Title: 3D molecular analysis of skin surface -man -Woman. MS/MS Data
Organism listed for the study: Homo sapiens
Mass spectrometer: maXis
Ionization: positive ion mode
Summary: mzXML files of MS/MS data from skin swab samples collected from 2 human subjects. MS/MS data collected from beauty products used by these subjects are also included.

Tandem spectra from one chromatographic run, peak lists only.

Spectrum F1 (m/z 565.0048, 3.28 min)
127.0349;575 133.0913;546 236.1528;565 307.1573;528 371.1999;518 435.2274;518 523.3281;603 534.2944;999 544.1238;556 556.3075;716 556.7979;509 557.3011;518 557.8180;528 562.7304;603

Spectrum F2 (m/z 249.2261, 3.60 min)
109.9827;758 126.0141;637 134.9386;810 167.0333;775 176.0763;741 185.1302;654 185.9324;534 187.0710;551 201.1267;999 207.0593;500 207.9736;741 230.0856;844 232.0731;723 238.0584;930

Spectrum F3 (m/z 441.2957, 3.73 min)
102.0631;477 121.1046;522 177.1026;504 200.0787;440 221.0581;477 229.8627;559 232.1279;999 320.1403;559 343.0846;449 352.0768;431 352.2150;522 380.1199;486 426.2279;532 439.7296;477

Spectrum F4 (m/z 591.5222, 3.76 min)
222.1421;466 332.1782;458 346.1096;433 386.1527;508 436.1981;475 554.3372;416 585.0190;433 588.6680;475 589.3233;458 589.6454;433 589.6667;566 589.6810;416 589.8992;533 590.0078;999

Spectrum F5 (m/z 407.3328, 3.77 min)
123.0366;730 209.1521;627 252.1159;691 265.1389;781 279.1504;563 285.0767;653 315.1080;602 317.1211;615 324.1078;768 336.1138;602 360.9810;589 384.1182;820 391.2505;999 405.2263;807

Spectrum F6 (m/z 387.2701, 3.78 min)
151.8345;601 151.8933;483 163.0812;601 192.9241;526 232.0882;591 235.0824;537 276.0743;601 285.1404;516 292.0803;494 313.0977;677 320.0947;548 337.1079;881 369.1649;999 385.2080;763

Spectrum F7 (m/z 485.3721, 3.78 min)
159.0634;796 199.0636;565 217.1406;782 223.0920;637 264.0933;637 304.9303;550 331.1633;695 337.9986;840 346.0317;608 370.1456;637 447.8611;724 467.1917;594 483.2450;652 483.2872;999

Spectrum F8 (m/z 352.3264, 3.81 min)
106.9078;696 179.0595;875 179.1074;535 212.1441;571 217.7980;892 237.1478;999 256.2081;732 265.2459;732 278.0153;589 303.7087;875 312.9359;714 335.2097;696 344.8300;696 350.1546;660

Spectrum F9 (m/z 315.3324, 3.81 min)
98.9749;671 107.0457;640 123.0388;562 125.0912;718 142.9384;515 194.0701;780 221.0343;578 227.0325;796 234.0386;718 263.1404;734 282.1847;562 298.0654;656 313.1895;999 313.3162;671

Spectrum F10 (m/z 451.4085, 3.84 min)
108.0817;763 168.0691;569 181.0461;569 189.0881;555 199.0948;638 229.0731;624 335.1407;597 391.9105;569 395.2422;666 415.2571;680 419.2281;929 427.1487;735 431.2241;999 435.9615;583

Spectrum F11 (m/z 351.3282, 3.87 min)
148.0846;742 150.9630;971 159.1113;685 205.1115;557 210.7842;571 219.1334;785 229.1212;585 233.1264;585 235.0566;742 244.2605;728 319.1477;557 326.1783;571 349.1594;628 349.1973;999

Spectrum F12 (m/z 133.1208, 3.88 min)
92.0452;999 106.0598;720 113.9602;767 131.0562;813

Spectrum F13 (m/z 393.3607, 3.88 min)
191.0742;333 211.0616;257 230.0498;325 230.8473;257 235.0932;272 236.8569;447 240.0494;409 282.1013;492 302.2161;356 336.1358;553 349.1074;356 359.2140;348 377.2776;356 391.2076;999

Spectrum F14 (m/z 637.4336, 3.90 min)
180.0542;651 224.0325;651 235.1634;666 265.9984;727 268.1642;651 274.1867;696 283.1919;727 295.1527;636 323.1237;636 434.1436;636 443.9498;621 562.0610;908 589.1898;757 635.1661;999

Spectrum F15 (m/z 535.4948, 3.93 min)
77.9987;840 133.0868;999 167.0645;714 221.1321;729 235.1633;824 265.1585;920 283.0981;745 283.8720;935 351.2149;761 491.6717;967 520.5646;840 525.6709;824 529.2812;840 530.5271;967

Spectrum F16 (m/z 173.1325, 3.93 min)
83.9662;517 112.0227;910 115.0333;732 131.9964;678 135.0730;678 138.1148;839 155.0735;749 155.1033;589 157.0847;999

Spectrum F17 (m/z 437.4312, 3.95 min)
123.0461;681 242.0947;465 250.9516;477 335.1006;522 338.0942;670 357.1467;465 372.9960;488 375.9956;465 409.1166;500 417.1488;556 434.2419;511 435.1908;999 435.2339;829 435.2673;738

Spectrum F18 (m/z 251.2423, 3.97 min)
106.9758;768 111.0791;999 128.1048;941 159.0034;864 159.0712;596 164.9136;692 165.9809;903 185.0196;960 204.0556;787 208.1291;615 211.0675;519 226.0713;941 232.0734;787 249.1423;615

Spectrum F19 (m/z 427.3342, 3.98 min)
141.1008;250 151.0315;221 157.0847;250 238.0958;235 244.1113;283 249.1455;226 269.7012;269 288.0209;245 295.1938;235 298.0931;240 319.0661;259 355.1189;279 425.2167;999 425.2525;322

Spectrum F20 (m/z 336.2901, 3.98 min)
117.9607;514 130.9993;728 134.1426;528 138.0587;500 195.8094;543 209.1322;999 223.1369;585 227.0627;671 244.9931;614 258.1197;728 259.1213;485 277.0939;599 277.1687;885 296.1587;657

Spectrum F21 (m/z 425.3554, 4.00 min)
105.0641;518 109.0645;518 122.9087;493 135.0753;493 137.0575;580 155.1033;506 177.0920;530 181.0889;740 203.9248;568 248.0912;469 295.2039;444 383.1752;678 406.2358;543 423.2433;999

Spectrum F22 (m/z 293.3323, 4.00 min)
112.0712;560 141.1243;500 142.1236;487 160.1304;999 185.1738;536 202.1584;512 226.0922;609 247.1237;658 257.1135;548 263.1211;463 273.2287;536 274.2262;512 275.1999;524 291.1427;426

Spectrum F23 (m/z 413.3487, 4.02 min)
111.0413;741 123.0433;983 177.1290;983 181.0434;661 195.0194;773 233.0869;741 252.1634;821 292.9075;612 293.2039;693 378.2599;741 380.2384;596 393.2193;999 411.2564;709 411.3573;580

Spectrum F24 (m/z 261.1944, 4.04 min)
117.0654;832 131.8387;943 170.9733;777 174.9852;888 198.1637;999 209.1522;795 211.9413;925 213.1103;888 216.0806;814 216.1304;906 221.0344;962 225.9516;906 259.0904;962 259.1404;888

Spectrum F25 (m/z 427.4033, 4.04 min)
96.8680;505 115.0504;526 130.9173;526 197.0588;451 215.1019;494 225.0462;505 263.9965;473 281.0783;516 329.0595;580 351.2223;580 394.1352;558 402.1473;451 411.3734;451 425.2473;999

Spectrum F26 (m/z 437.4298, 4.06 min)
134.0320;288 189.1263;221 241.7882;202 292.0840;202 307.1620;235 323.1200;250 335.1770;216 354.2643;221 367.1316;269 372.0433;207 405.1497;207 418.1408;207 420.3369;221 435.2510;999

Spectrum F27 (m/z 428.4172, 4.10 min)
119.0958;904 167.1082;648 175.0773;850 192.9962;608 251.1659;513 286.1765;473 358.2116;486 377.2931;526 381.0631;729 384.2393;486 425.2508;688 426.1528;567 426.2197;486 426.3001;999

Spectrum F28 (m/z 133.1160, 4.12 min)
112.0270;999 113.9645;632

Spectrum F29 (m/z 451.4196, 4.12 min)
110.0685;480 126.9655;471 224.0712;432 227.1287;442 245.1321;451 246.9142;404 251.1275;423 258.0685;567 310.0844;490 362.0557;423 393.2396;461 431.2298;567 449.2464;999 449.3241;413

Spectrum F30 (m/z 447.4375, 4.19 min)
111.0391;202 119.0523;109 141.1573;116 155.0690;97 220.8094;104 225.0729;97 244.0613;109 313.8940;114 389.1810;104 399.1758;104 401.3255;104 433.2052;999 434.2059;276 436.5262;109

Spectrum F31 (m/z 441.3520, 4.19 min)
175.1334;718 205.0856;591 254.9324;619 294.0833;633 311.1607;718 381.1754;675 383.0931;760 394.1152;591 394.1428;619 399.1122;535 407.2870;535 426.3153;901 427.3004;619 439.2244;999

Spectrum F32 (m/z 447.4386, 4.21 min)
132.0877;281 165.0795;300 237.1261;312 247.1546;293 249.1057;287 261.1105;268 294.9608;268 300.2636;356 306.1546;287 331.1958;275 342.2222;262 356.2967;406 433.2059;999 433.2576;356

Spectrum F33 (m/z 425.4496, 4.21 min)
117.0883;988 175.1324;510 189.1726;489 223.9190;532 228.0439;510 233.1702;999 253.0581;543 268.1247;500 272.1571;489 327.9663;489 377.1111;597 380.9539;500 389.1377;478 423.2278;619

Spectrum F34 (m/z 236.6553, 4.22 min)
105.0285;329 105.1190;267 131.0013;308 161.1329;335 163.0690;999 163.0939;260 176.9964;144 177.9905;280 179.1073;233 191.0217;335 198.9738;267 227.0293;240 234.1723;410 235.1447;349

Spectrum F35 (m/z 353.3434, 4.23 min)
96.9306;775 167.0978;689 189.1289;723 195.0248;775 200.1376;585 231.9822;999 235.0564;672 246.0986;551 251.0522;603 260.9789;775 304.1560;757 319.2186;706 339.1703;999 351.2097;775

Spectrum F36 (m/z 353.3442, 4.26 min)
99.0621;946 105.0662;874 147.0766;606 161.0221;999 218.1801;624 225.0941;714 241.9987;856 275.1563;606 307.2005;803 313.3062;731 351.1180;749 351.1553;749 351.1957;749 351.2090;749

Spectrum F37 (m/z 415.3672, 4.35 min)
125.0884;702 181.0537;749 197.2180;718 273.7650;828 287.0624;859 297.9555;702 325.0830;921 343.1029;843 355.1712;718 370.1281;999 390.2222;765 396.2237;718 398.8501;718 413.3816;734

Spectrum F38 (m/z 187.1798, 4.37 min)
104.0691;881 113.9602;864 127.9719;999 145.9293;796 145.9518;694 147.0959;830 147.9466;593 148.9673;644 162.9874;779 163.9367;626 168.1129;779 169.1237;965 170.0587;677 171.0488;728

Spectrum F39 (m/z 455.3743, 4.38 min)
95.0979;846 121.0955;813 213.9594;728 224.9418;880 251.2921;880 321.9337;745 347.1249;864 363.1124;762 415.1476;779 434.2597;898 452.5438;999 453.2038;846 453.2782;982 453.3654;965

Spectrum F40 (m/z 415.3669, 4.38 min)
191.0715;814 198.9207;851 227.1256;907 239.1623;666 251.1596;740 265.1456;666 273.1630;685 279.1047;758 331.1456;999 351.2186;758 355.0363;796 383.6584;907 386.0513;758 397.2305;703

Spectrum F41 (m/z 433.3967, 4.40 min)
96.9717;279 125.0956;242 163.9871;236 177.0547;242 225.0788;290 227.1277;220 245.1339;424 293.1749;242 333.1700;231 342.8374;231 343.2243;247 351.2071;231 415.2334;999 416.2368;274

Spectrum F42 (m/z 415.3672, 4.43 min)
127.1425;483 137.0947;505 171.1006;606 227.1290;999 245.1474;505 262.1084;471 265.1777;516 334.3285;584 351.7331;527 360.2364;505 379.2393;505 380.2518;449 395.3011;483 413.2438;584

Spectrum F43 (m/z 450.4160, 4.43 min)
117.0696;359 125.0533;282 227.1222;512 228.1311;250 251.1278;269 277.1400;282 295.3609;333 327.1310;314 339.1116;352 373.1185;429 397.2222;288 415.2307;999 416.2339;282 417.2214;269

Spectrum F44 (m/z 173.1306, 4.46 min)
115.0333;551 132.0032;620 132.0261;534 135.0498;603 137.0924;637 144.0731;999 171.0513;637

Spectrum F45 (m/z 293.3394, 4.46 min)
123.0389;373 123.0742;347 125.0935;330 142.1236;491 160.1371;999 161.1345;398 215.8233;356 233.0716;356 246.7984;491 247.0611;347 250.1011;474 273.2484;449 291.1461;347 291.2581;322

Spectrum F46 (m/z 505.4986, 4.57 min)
92.8965;609 133.0981;658 206.0984;621 213.0229;755 230.1340;609 311.8840;719 327.9987;633 363.1691;768 385.4254;609 398.4921;621 430.9564;646 469.2435;707 487.3082;633 503.2920;999

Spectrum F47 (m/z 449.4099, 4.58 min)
131.0788;505 134.0157;566 153.0210;515 245.1419;999 266.9595;556 280.1458;474 281.1292;525 351.2106;577 386.1015;587 404.8888;505 406.1510;484 429.3551;525 433.2396;793 447.2721;711

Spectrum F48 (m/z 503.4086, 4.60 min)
151.1047;666 158.1012;666 179.1100;861 280.1259;583 296.1959;639 360.6670;999 368.2721;610 383.2254;583 386.1759;694 407.0098;708 411.2196;680 464.2245;610 483.2668;625 501.2653;652

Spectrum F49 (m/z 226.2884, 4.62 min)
158.9530;867 183.9490;754 184.0893;999 196.8575;566 208.0828;716 209.1893;829 212.8807;415

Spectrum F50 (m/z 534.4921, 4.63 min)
191.0795;846 199.1310;846 202.9511;965 209.1174;982 219.0948;779 237.1476;796 255.1674;762 311.1079;796 318.6818;779 347.0132;830 391.0123;762 448.2544;830 475.1995;999 477.9840;931

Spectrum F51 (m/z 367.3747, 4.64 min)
123.0454;661 142.0437;647 184.2244;764 209.1606;999 229.1088;779 235.1264;676 241.1015;749 289.1697;676 289.3220;838 331.7791;749 364.7673;911 365.1057;661 365.1931;735 365.2245;941

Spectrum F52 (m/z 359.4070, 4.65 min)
95.0881;431 128.1564;325 137.0620;356 138.8218;288 145.0994;333 162.1119;288 167.9992;379 179.1579;401 185.0886;303 186.0953;394 226.2167;999 267.2652;303 316.1365;424 335.1729;303

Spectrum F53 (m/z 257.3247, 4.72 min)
133.9584;676 146.1058;799 166.0913;753 191.1734;507 196.9780;738 209.0344;692 211.0965;830 213.0728;568 214.0673;630 214.1052;492 231.0924;722 237.2124;492 241.1669;999 255.1553;707

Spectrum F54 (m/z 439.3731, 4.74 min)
134.0021;999 170.9967;759 179.9981;919 202.2376;899 207.1312;640 227.1077;739 317.1531;919 327.1493;719 327.2249;919 343.1252;839 355.0851;999 405.2539;859 423.1443;679 437.2525;979

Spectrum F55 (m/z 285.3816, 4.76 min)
95.0804;505 132.9973;632 141.9837;459 144.0516;609 159.1464;517 193.9898;999 205.1912;436 225.1353;505 226.1550;471 226.2807;505 240.2282;781 244.2325;482 255.0215;528 283.1751;528

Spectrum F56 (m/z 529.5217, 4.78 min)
94.9679;999 135.0037;829 196.9695;829 203.1017;961 213.1105;924 229.1394;999 265.1035;848 406.0516;961 459.2824;848 467.8550;999 469.9966;867 473.0113;848 492.8109;848 523.5291;961

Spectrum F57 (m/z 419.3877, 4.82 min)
115.0313;844 133.0754;896 133.9791;775 166.1733;827 227.1228;758 261.1432;982 286.0858;741 321.1988;999 345.9398;724 374.9855;620 377.1078;672 383.2650;620 387.7658;603 400.2426;827

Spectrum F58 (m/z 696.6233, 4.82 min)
167.1057;689 206.1188;999 289.0958;810 295.1802;689 460.2467;861 513.9171;706 521.5960;810 610.8154;844 638.4040;775 662.9593;758 681.4020;896 686.4058;965 693.9092;706 694.2867;810

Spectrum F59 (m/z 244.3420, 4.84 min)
137.0995;799 147.1177;962 183.1271;872 187.1014;618 195.1001;999 198.9517;962 207.9426;763 216.1100;581 241.0989;218 242.1102;708 242.2775;618

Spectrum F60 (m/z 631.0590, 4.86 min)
171.1366;999 241.9242;523 283.1548;511 295.1525;523 351.2221;674 353.2275;523 417.1688;628 439.2954;593 457.2032;535 504.1834;558 610.3083;616 628.0959;569 628.3679;848 629.5302;523

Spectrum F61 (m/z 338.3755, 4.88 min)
123.0366;816 123.0992;802 128.0665;662 132.9881;577 135.0891;605 151.0045;675 183.1323;605 211.1309;633 244.9949;647 263.0049;647 287.0557;619 295.1307;999 300.9926;690 336.2253;633

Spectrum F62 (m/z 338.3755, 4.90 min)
143.0695;896 160.9742;741 169.0146;672 178.8095;999 219.0187;861 221.0287;810 235.1361;741 244.9924;844 252.9573;758 254.7200;637 273.0744;706 292.9044;775 293.1598;930 300.1581;706

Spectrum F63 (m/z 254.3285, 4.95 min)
109.0999;999 112.0249;880 131.1610;474 164.1454;203 181.1854;237 184.9438;559 191.9996;542 193.9927;237 194.1257;745 198.0209;999 206.1187;914 210.9432;593 225.2433;508

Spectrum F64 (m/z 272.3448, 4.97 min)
95.0823;88 115.9486;82 135.1169;123 148.9722;76 184.9924;88 203.1810;101 210.0251;68 216.1538;84 224.2314;74 225.9217;78 254.1580;90 254.2457;999 255.2456;205 270.1718;78

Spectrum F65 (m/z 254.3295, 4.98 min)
125.1269;686 163.0712;627 163.1093;686 167.1056;646 176.9861;999 178.1368;822 193.9870;921 195.1167;372 196.9722;333 197.0783;842 207.9711;372 231.9642;764 239.1407;881 252.1147;803

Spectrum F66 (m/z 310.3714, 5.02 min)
109.0999;975 131.1634;975 143.1695;238 175.0248;594 191.0359;618 237.1082;999 239.1471;856 257.1808;690 258.1102;808 259.2111;832 260.1346;832 267.1682;476 291.2211;523

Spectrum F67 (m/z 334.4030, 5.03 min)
126.9252;473 131.0039;500 188.0662;486 199.0247;460 206.9567;578 225.9906;592 243.0121;592 244.9921;578 245.1384;605 291.7782;565 298.2673;999 298.2758;657 299.2783;605 316.2870;947

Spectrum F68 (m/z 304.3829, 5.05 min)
107.9681;245 157.1522;262 201.0483;195 241.9990;195 263.1667;195 268.2652;418 268.3014;285 269.2735;201 285.1512;212 286.2770;999 287.2787;240 288.9506;229 289.1855;179 302.2718;190

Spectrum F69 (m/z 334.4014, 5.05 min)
111.0792;493 115.0356;839 121.0978;533 170.9995;546 191.8564;600 219.1749;586 254.2535;479 270.2767;786 277.1340;479 306.1589;639 313.1302;586 321.1705;506 332.1643;586 332.3154;999

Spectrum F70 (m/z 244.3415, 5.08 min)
107.9661;639 139.9570;754 143.0911;720 149.0575;999 159.0514;655 183.1247;688 205.1091;541 223.0987;754 228.9591;803

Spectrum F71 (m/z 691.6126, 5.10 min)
112.9578;770 132.9860;999 145.0279;803 258.0815;753 277.0875;868 290.7053;983 302.9294;770 333.0824;753 358.9957;819 465.8046;770 482.5858;786 547.8958;885 676.3370;819 682.6754;786

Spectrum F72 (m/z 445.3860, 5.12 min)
171.1369;710 185.0140;666 213.9797;999 222.1213;739 227.0895;811 236.9486;594 267.0800;811 276.1637;753 297.1180;796 371.2607;680 403.2373;637 433.2482;768 442.7638;608 443.2555;796

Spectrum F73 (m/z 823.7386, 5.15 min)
241.8405;758 284.9959;838 318.6606;999 330.3006;693 445.1575;629 451.0756;693 474.9177;645 542.3011;725 566.3234;661 574.3019;645 650.7850;645 665.9946;789 699.3911;677 729.9066;645

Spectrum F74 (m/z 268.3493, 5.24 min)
104.8868;480 143.0314;692 175.9975;807 177.0053;999 191.1128;788 202.1811;673 208.1377;788 210.1002;961 215.1662;769 226.9968;538 238.2449;826 239.2671;711 240.0834;865 250.2523;673

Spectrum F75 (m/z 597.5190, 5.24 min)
115.0675;403 137.8274;412 147.0863;482 171.1295;421 291.2176;500 367.2234;394 413.2242;438 427.2434;412 432.1104;500 478.2024;447 486.1195;438 486.2906;403 504.9125;421 595.3424;999

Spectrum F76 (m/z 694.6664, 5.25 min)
265.8849;677 297.0977;806 351.2150;758 362.1543;693 408.2318;660 437.1923;854 485.2206;693 507.2447;822 544.9373;693 607.9124;919 610.6531;999 611.5336;790 627.7999;693 692.3585;774

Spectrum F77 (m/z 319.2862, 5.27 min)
149.0112;680 191.0167;264 228.9769;388 245.2196;555 266.1513;680 281.1533;833 290.0204;305 295.8953;458 303.1858;819 317.1039;569 317.1641;999 317.1925;125 317.2704;291

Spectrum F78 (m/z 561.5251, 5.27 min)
195.1114;689 204.0416;783 259.9389;675 308.3737;932 353.1908;581 389.2211;729 403.2340;608 487.2832;635 516.9351;594 535.0196;635 541.3159;729 543.3110;635 559.2159;594 559.3181;999

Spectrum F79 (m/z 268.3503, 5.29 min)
109.0974;735 130.9948;886 135.1170;999 166.9874;735 177.0133;943 194.1508;791 195.0140;924 211.2034;641 217.1908;565 225.1777;924 226.1313;735 228.1676;716 239.1563;829 259.0957;924

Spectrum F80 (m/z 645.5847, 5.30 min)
121.1021;827 199.1660;656 200.1660;703 228.1465;703 365.1482;656 437.1859;765 558.2466;703 578.3298;671 585.1139;734 605.8538;906 607.3583;890 608.3002;687 610.2059;999 625.3743;890

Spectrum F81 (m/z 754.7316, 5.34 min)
187.0741;81 217.0822;81 285.0936;86 289.7761;78 297.9384;89 337.2312;108 359.0255;81 437.1942;999 438.1950;375 439.1975;151 509.3439;78 597.0305;80 622.8436;86 701.3613;80

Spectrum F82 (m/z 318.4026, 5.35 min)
98.9848;183 137.1414;142 197.1287;145 224.2023;148 259.9451;145 260.0221;161 265.2537;236 282.2749;526 283.2801;373 300.0614;150 300.2884;999 301.2932;274 316.2332;226 316.3188;843

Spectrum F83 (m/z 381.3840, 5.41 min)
171.0697;999 189.9565;827 239.9972;811 250.0825;546 278.0389;905 294.0634;874 294.9444;671 343.0186;671 343.1328;577 359.1992;718 362.6809;593 363.3178;827 364.2515;562 365.2205;577

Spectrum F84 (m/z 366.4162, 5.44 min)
172.7890;856 198.9460;999 199.1284;367 224.0950;917 280.9628;632 292.1418;530 294.1280;285 306.8308;652 310.1019;469 327.7794;306 347.6664;917 363.9816;754 364.3309;856 364.8096;387

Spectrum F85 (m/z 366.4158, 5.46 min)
123.1161;733 243.1421;999 247.9940;949 268.9401;733 281.8439;649 285.2851;716 306.0087;766 314.0387;766 316.1262;849 324.0362;749 345.9949;633 352.1476;766 357.2029;766 364.3156;733

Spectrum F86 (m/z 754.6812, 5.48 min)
179.1047;423 199.1619;999 219.1361;459 326.2246;522 352.0167;477 428.3375;450 434.2219;486 445.2038;441 722.9241;432 751.3612;432 751.4297;513 751.4678;486 752.4583;657 752.9212;468

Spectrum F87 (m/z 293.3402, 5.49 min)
102.0891;203 160.1306;999 161.1305;198 169.0092;323 175.0245;193 198.0627;174 202.9965;193 238.0310;319 247.9123;179 252.8841;188

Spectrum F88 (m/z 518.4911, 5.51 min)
200.1686;536 219.0978;707 281.0059;658 287.1432;621 425.2011;536 427.7694;573 433.2067;609 456.9224;548 471.2046;524 474.1506;743 508.2529;768 515.1928;999 516.1825;524 516.2120;548

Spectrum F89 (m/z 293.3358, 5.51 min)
142.1188;213 152.1657;213 155.1031;163 160.1304;999 162.9974;54 179.8912;217 189.1180;176 211.9962;163 235.9052;109 264.3262;75 273.2216;180 291.0916;67 291.2206;121

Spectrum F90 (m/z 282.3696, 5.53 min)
111.0770;315 129.0660;322 169.9030;241 179.1022;255 205.0231;349 221.0285;228 223.0477;241 240.2128;342 247.2365;248 252.2677;999 264.2717;255 265.2673;315 280.1962;315 280.2561;235

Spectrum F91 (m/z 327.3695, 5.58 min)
128.9507;339 180.8159;339 191.1375;371 226.2138;999 228.2726;297 259.0764;223 267.2726;330 268.1609;322 270.2962;380 286.2843;388 288.1592;239 300.2717;396 307.2632;363 325.1943;272
